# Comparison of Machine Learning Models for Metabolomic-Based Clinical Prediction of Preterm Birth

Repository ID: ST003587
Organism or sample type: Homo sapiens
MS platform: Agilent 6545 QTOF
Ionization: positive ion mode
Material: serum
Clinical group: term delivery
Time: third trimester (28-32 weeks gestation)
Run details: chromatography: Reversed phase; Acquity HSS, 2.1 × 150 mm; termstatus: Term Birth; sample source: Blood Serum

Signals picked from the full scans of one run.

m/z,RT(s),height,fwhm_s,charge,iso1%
197.115,272,3.4e3,4,1,10
552.806,272,1.4e3,11,2,78
561.811,272,1.1e3,12,1,26
694.379,272,8.4e2,10,-,-
420.295,272,7.6e2,4,-,-
890.501,272,7.1e2,30,1,61
561.307,272,5.2e2,14,-,-
229.105,273,2.5e3,5,1,12
192.100,273,2.4e3,3,-,-
583.824,273,5.2e2,16,-,-
598.352,273,4.9e2,11,-,-
928.530,273,4.9e2,20,-,-
542.315,273,7.8e2,10,-,-
120.081,273,7.5e2,7,-,-
230.139,273,6.6e2,5,-,-
491.321,273,6.2e2,11,-,-
985.570,273,3.2e3,13,1,47
166.086,273,1.6e3,3,-,-
857.487,273,1.1e3,10,1,62
260.155,273,8.1e2,10,-,-
960.556,273,7.5e2,25,-,-
301.152,273,6.1e2,4,-,-
934.523,273,4.9e2,18,-,-
568.816,273,4.9e2,14,2,83
210.110,274,1.8e3,3,-,-
617.345,274,1.1e3,13,2,60
608.842,274,8.6e2,14,-,-
565.283,274,6.7e2,4,-,-
269.099,274,1.4e3,3,-,-
170.118,274,1.0e3,6,-,-
732.411,274,4.8e2,19,-,-
188.128,274,4.7e2,8,-,-
253.142,274,1.0e3,5,-,-
249.109,274,8.8e2,4,-,-
226.144,274,7.9e2,3,-,-
364.221,274,6.5e2,4,-,-
152.071,274,5.4e2,4,-,-
294.691,275,1.8e3,4,2,39
586.859,275,9.0e2,12,-,-
560.805,275,8.2e2,10,-,-
959.555,275,1.5e3,22,-,-
313.664,275,1.1e3,5,2,47
549.808,275,6.8e2,12,-,-
568.321,275,5.4e2,11,-,-
544.344,275,5.2e2,17,-,-
531.825,275,5.1e2,3,-,-
470.261,275,4.8e2,6,-,-
268.070,275,4.7e2,3,-,-
224.128,275,1.9e3,3,-,-
567.327,275,1.8e3,13,-,-
616.341,275,6.8e2,18,-,-
213.073,275,5.5e2,5,-,-
538.822,276,8.3e2,11,-,-
513.269,276,7.1e2,3,-,-
597.850,276,6.4e2,11,-,-
206.079,276,5.6e2,4,-,-
125.096,276,5.1e2,9,-,-
358.209,276,2.8e3,4,1,18
217.143,276,1.0e3,3,-,-
323.122,276,8.0e2,4,-,-
283.163,276,4.9e2,3,-,-
930.548,276,3.2e3,12,-,-
225.110,276,2.2e3,9,-,-
123.081,276,2.1e3,6,-,-
586.358,276,1.4e3,14,-,-
520.331,276,1.2e3,3,-,-
196.097,276,1.2e3,4,-,-
212.071,276,9.3e2,4,-,-
121.101,276,5.2e2,5,-,-
515.819,276,4.8e2,19,-,-
199.132,277,2.4e3,4,-,-
111.080,277,6.0e2,9,-,-
594.857,277,5.6e2,11,-,-
402.235,277,3.0e3,4,1,16
347.166,277,1.8e3,6,-,-
460.735,277,8.5e2,4,2,59
237.160,277,7.3e2,3,-,-
313.152,277,5.8e2,3,-,-
150.089,277,2.1e3,4,-,-
138.063,277,1.7e3,4,-,-
209.078,277,1.5e3,7,-,-
481.277,277,1.2e3,4,-,-
104.044,277,7.3e2,4,-,-
968.555,277,6.2e2,12,1,83
128.107,278,3.1e3,3,-,-
174.092,278,1.4e3,3,-,-
193.078,278,1.1e3,3,-,-
86.060,278,6.6e2,3,-,-
143.060,278,6.2e2,4,-,-
245.086,278,6.1e2,4,-,-
239.070,278,2.0e3,4,-,-
58.065,278,1.2e3,4,-,-
166.078,278,5.6e2,2,-,-
337.211,278,5.1e2,4,-,-
309.130,278,5.0e2,6,-,-
211.144,278,3.3e3,3,1,14
605.342,278,6.8e2,12,-,-
221.078,278,6.2e2,4,-,-
634.355,278,4.8e2,12,-,-
641.892,279,1.1e3,11,2,80
97.065,279,1.1e3,4,-,-
842.476,279,6.9e2,14,-,-
527.316,279,5.5e2,25,-,-
694.892,279,5.0e2,17,-,-
451.250,279,1.0e3,4,-,-
139.075,279,1.0e3,5,-,-
241.140,279,5.3e2,3,-,-
469.277,280,1.6e3,6,1,26
663.874,280,1.0e3,12,2,100
805.448,280,6.4e2,15,-,-
660.876,280,6.0e2,9,2,86
672.376,280,5.7e2,15,-,-
135.081,280,5.4e2,9,-,-
672.879,280,1.1e3,13,2,68
129.091,280,7.7e2,11,-,-
888.516,280,6.0e2,32,-,-
265.104,280,1.2e3,12,-,-
931.548,280,9.8e2,12,-,-
423.198,280,7.4e2,3,-,-
679.392,280,6.7e2,16,-,-
623.355,280,6.0e2,17,-,-
243.114,280,5.7e2,5,-,-
476.268,280,5.3e2,12,2,58
430.230,280,5.1e2,5,-,-
307.099,280,5.0e2,2,-,-
385.242,281,1.4e3,3,-,-
720.412,281,8.8e2,22,-,-
205.045,281,6.4e2,3,-,-
183.063,281,1.4e3,4,-,-
212.098,281,8.8e2,4,-,-
400.220,281,8.4e2,4,-,-
137.096,281,6.7e2,6,-,-
609.308,281,6.2e2,3,-,-
885.517,281,5.2e2,31,-,-
233.114,281,1.3e3,3,-,-
622.355,281,1.0e3,23,-,-
652.883,281,7.3e2,12,1,53
719.409,281,1.6e3,21,-,-
273.130,281,1.2e3,5,-,-
671.874,281,7.3e2,9,-,-
697.927,281,6.7e2,11,-,-
670.882,281,5.8e2,13,-,-
716.410,281,5.6e2,13,-,-
375.197,281,4.9e2,3,-,-
286.237,282,2.5e3,3,1,13
244.085,282,9.3e2,3,-,-
285.004,282,7.0e2,3,-,-
689.399,282,5.6e2,15,-,-
288.180,282,5.5e2,4,-,-
279.120,282,4.8e2,7,-,-
283.151,282,2.3e3,6,1,16
699.441,282,2.1e3,12,1,43
217.143,282,1.9e3,3,-,-
420.295,282,1.5e3,3,1,23
169.086,282,9.6e2,4,-,-
728.915,282,8.9e2,11,2,64
727.410,282,7.4e2,16,-,-
261.157,282,2.7e3,3,1,17
350.225,282,1.7e3,11,2,44
250.144,282,1.2e3,3,-,-
127.074,282,1.1e3,5,-,-
207.065,282,1.0e3,8,-,-
697.425,282,1.0e3,13,-,-
719.910,282,9.9e2,10,-,-
143.117,282,8.2e2,3,-,-
369.198,282,7.4e2,12,-,-
112.533,282,6.6e2,4,-,-
239.176,282,5.7e2,2,-,-
291.081,282,5.7e2,4,-,-
734.423,282,5.5e2,25,-,-
803.759,282,5.2e2,4,3,124
708.918,282,5.2e2,11,-,-
679.886,282,5.1e2,13,-,-
245.084,282,4.7e2,3,-,-
471.736,283,1.8e3,3,2,63
449.214,283,7.0e2,4,-,-
289.102,283,6.1e2,3,-,-
531.802,283,5.8e2,13,2,68
283.007,283,5.4e2,3,-,-
625.374,283,2.9e3,12,1,22
163.550,283,1.7e3,3,-,-
364.222,283,7.1e2,3,-,-
805.961,283,5.7e2,15,-,-
375.178,283,5.5e2,3,-,-
916.520,283,5.0e2,17,-,-
776.452,283,4.8e2,25,-,-
728.413,283,1.3e3,11,-,-
211.131,283,1.0e3,4,-,-
335.135,283,9.2e2,4,-,-
189.051,283,6.5e2,4,-,-
753.457,283,6.5e2,13,-,-
223.111,283,5.7e2,3,-,-
953.544,283,5.0e2,23,-,-
238.180,284,2.1e3,3,-,-
564.356,284,9.0e2,3,1,55
587.336,284,6.5e2,10,1,51
414.235,284,1.4e3,20,-,-
219.099,284,1.3e3,3,-,-
775.445,284,1.2e3,13,2,56
784.449,284,1.0e3,11,2,51
289.160,284,8.7e2,15,-,-
782.943,284,7.8e2,11,2,87
806.461,284,6.6e2,18,-,-
602.388,284,4.7e2,10,-,-
194.115,285,2.7e3,4,-,-
830.978,285,1.1e3,11,1,41
279.097,285,1.1e3,3,-,-
323.122,285,6.4e2,3,-,-
727.908,285,5.6e2,12,-,-
265.121,285,4.8e2,2,-,-
750.928,285,4.8e2,19,-,-
726.917,285,4.8e2,24,-,-
172.133,285,5.4e2,5,-,-
216.100,285,1.2e3,4,-,-
597.766,285,1.1e3,4,2,61
608.757,285,9.5e2,3,2,62
453.739,285,8.4e2,5,-,-
790.458,285,6.2e2,15,-,-
411.496,285,6.2e2,3,3,72
861.996,285,5.9e2,12,-,-
281.098,285,5.4e2,7,-,-
251.125,286,3.7e3,11,1,15
678.397,286,1.8e3,12,-,-
405.759,286,1.7e3,11,-,-
592.345,286,1.6e3,6,1,35
783.947,286,1.3e3,11,-,-
774.942,286,1.2e3,11,-,-
810.506,286,8.1e2,12,1,48
726.415,286,6.7e2,16,-,-
236.126,286,6.0e2,4,-,-
808.488,286,5.9e2,15,-,-
244.154,286,4.8e2,3,-,-
301.161,286,4.7e2,9,-,-
830.477,286,1.4e3,17,1,71
253.140,286,1.3e3,7,-,-
424.732,286,8.9e2,10,-,-
416.749,286,8.3e2,12,2,67
427.741,286,7.6e2,10,2,65
642.870,286,6.4e2,11,-,-
749.419,286,5.2e2,4,-,-
329.156,286,1.3e3,5,-,-
525.739,286,7.6e2,3,2,44
790.953,286,5.5e2,15,2,124
218.115,287,2.0e3,3,-,-
839.983,287,1.0e3,11,2,60
752.959,287,5.7e2,14,-,-
554.250,287,5.7e2,3,-,-
827.477,287,5.0e2,19,-,-
699.410,287,4.9e2,13,-,-
239.089,287,2.1e3,4,-,-
406.261,287,9.1e2,11,-,-
121.088,287,8.7e2,3,-,-
835.496,287,7.1e2,17,-,-
495.276,287,6.4e2,3,-,-
838.977,287,5.9e2,12,-,-
251.175,287,3.5e3,3,1,13
126.091,287,3.2e3,3,-,-
736.442,287,3.0e3,17,-,-
179.068,287,1.1e3,17,-,-
643.372,287,5.5e2,14,-,-
425.234,287,4.7e2,6,-,-
209.115,288,2.7e3,4,1,17
839.481,288,1.3e3,12,-,-
792.199,288,5.1e2,4,-,-
791.797,288,5.3e2,6,-,-
763.950,288,5.0e2,11,-,-
391.192,288,1.2e3,6,-,-
838.479,288,7.9e2,14,-,-
894.013,288,7.0e2,14,2,99
753.940,288,6.0e2,13,-,-
698.905,288,5.5e2,12,-,-
791.997,288,5.3e2,4,-,-
449.839,288,4.9e2,2,3,80
211.144,289,2.5e3,3,-,-
161.058,289,1.8e3,3,-,-
886.513,289,1.1e3,13,-,-
666.270,289,1.0e3,4,2,76
655.279,289,9.8e2,3,2,53
942.045,289,9.1e2,11,2,102
684.852,289,7.0e2,4,2,131
896.018,289,6.3e2,11,-,-
166.077,289,4.8e2,2,-,-
685.102,289,1.0e3,4,2,65
638.383,289,6.5e2,23,-,-
260.139,289,6.1e2,3,-,-
917.028,289,5.6e2,13,2,119
110.060,289,5.4e2,3,-,-
432.245,289,5.2e2,23,-,-
781.950,289,5.2e2,17,-,-
459.245,289,4.7e2,2,-,-
165.089,289,2.0e3,3,-,-
580.345,289,1.6e3,8,-,-
676.669,289,1.4e3,4,3,112
429.268,289,8.0e2,3,-,-
733.424,289,7.6e2,25,-,-
234.112,289,5.0e2,3,-,-
272.186,290,2.9e3,3,1,15
242.211,290,9.7e2,3,-,-
886.010,290,8.9e2,12,1,81
197.116,290,8.3e2,4,-,-
749.448,290,6.4e2,27,-,-
318.165,290,1.5e3,4,-,-
941.544,290,1.1e3,15,1,86
698.408,290,8.2e2,15,-,-
655.535,290,6.7e2,6,-,-
595.347,290,6.1e2,15,-,-
151.075,290,6.0e2,3,-,-
475.324,290,6.0e2,3,-,-
901.525,290,5.8e2,20,2,95
845.491,290,5.7e2,23,-,-
950.046,290,5.1e2,14,-,-
95.086,290,5.0e2,22,-,-
608.381,290,4.8e2,3,-,-
613.339,290,3.0e3,3,1,26
538.809,290,1.4e3,15,-,-
191.068,290,1.4e3,4,-,-
950.549,290,1.2e3,12,-,-
895.015,290,1.1e3,10,2,94
472.284,290,1.1e3,13,2,57
754.440,290,6.6e2,12,-,-
581.346,290,6.3e2,14,-,-
655.935,290,5.2e2,7,-,-
613.712,290,5.1e2,11,-,-
576.350,290,5.1e2,18,-,-
887.517,290,4.9e2,22,-,-
123.081,291,1.4e3,5,-,-
455.262,291,1.2e3,3,-,-
297.180,291,1.1e3,3,-,-
203.067,291,4.9e2,6,-,-
788.466,291,2.3e3,15,1,52
247.055,291,8.9e2,5,-,-
323.122,291,6.3e2,4,-,-
819.165,291,4.9e2,6,2,74
461.293,291,1.5e3,13,-,-
483.275,291,1.3e3,14,2,52
951.050,291,9.6e2,11,1,38
201.112,291,6.8e2,3,-,-
200.084,291,5.8e2,3,-,-
480.267,291,5.6e2,13,-,-
973.064,291,5.4e2,14,-,-
535.800,291,5.0e2,16,-,-
422.243,292,7.1e2,6,-,-
837.484,292,5.8e2,20,-,-
949.053,292,5.7e2,15,2,125
576.690,292,5.2e2,9,-,-
207.099,292,2.2e3,4,-,-
958.576,292,1.7e3,17,-,-
98.044,292,7.9e2,3,-,-
273.129,292,6.6e2,7,-,-
951.552,292,6.0e2,14,2,62
229.104,293,1.8e3,6,-,-
655.735,293,8.9e2,8,-,-
893.018,293,4.9e2,14,-,-
613.376,293,4.8e2,6,-,-
372.225,293,1.7e3,3,-,-
528.320,293,6.7e2,18,-,-
956.557,293,5.1e2,22,-,-
526.305,293,4.8e2,20,-,-
461.794,293,7.5e2,14,-,-
809.474,293,7.5e2,15,1,65
543.313,293,6.3e2,20,-,-
997.079,293,6.2e2,12,2,160
639.387,293,6.2e2,20,2,48
352.164,294,2.6e3,3,1,21
140.107,294,2.3e3,3,-,-
153.055,294,2.0e3,4,-,-
317.156,294,1.3e3,9,-,-
844.491,294,6.5e2,25,-,-
692.413,294,6.2e2,21,-,-
998.081,294,5.9e2,11,2,88
315.135,294,5.8e2,4,-,-
594.344,294,1.7e3,16,2,62
181.084,294,1.6e3,3,-,-
899.534,294,1.5e3,14,1,68
162.089,294,1.1e3,4,-,-
860.512,294,6.4e2,23,-,-
687.417,294,6.3e2,15,3,69
591.336,294,5.0e2,15,-,-
703.413,294,1.4e3,12,1,49
809.973,294,5.5e2,12,2,89
227.088,294,5.4e2,11,-,-
167.107,295,7.1e2,5,-,-
865.007,295,5.4e2,13,-,-
483.290,295,1.5e3,3,1,27
516.827,295,1.2e3,13,2,76
539.313,295,1.1e3,12,-,-
182.088,295,6.6e2,7,-,-
243.120,295,3.7e3,6,1,10
221.079,295,1.8e3,4,-,-
199.131,295,6.4e2,3,-,-
750.446,295,5.5e2,7,-,-
693.404,295,5.1e2,49,-,-
649.877,296,1.3e3,15,-,-
527.818,296,9.6e2,15,-,-
583.351,296,8.9e2,16,2,62
865.506,296,7.1e2,12,-,-
420.295,296,6.3e2,5,-,-
199.094,296,2.6e3,3,-,-
340.177,296,1.6e3,4,2,38
657.368,296,1.2e3,3,1,33
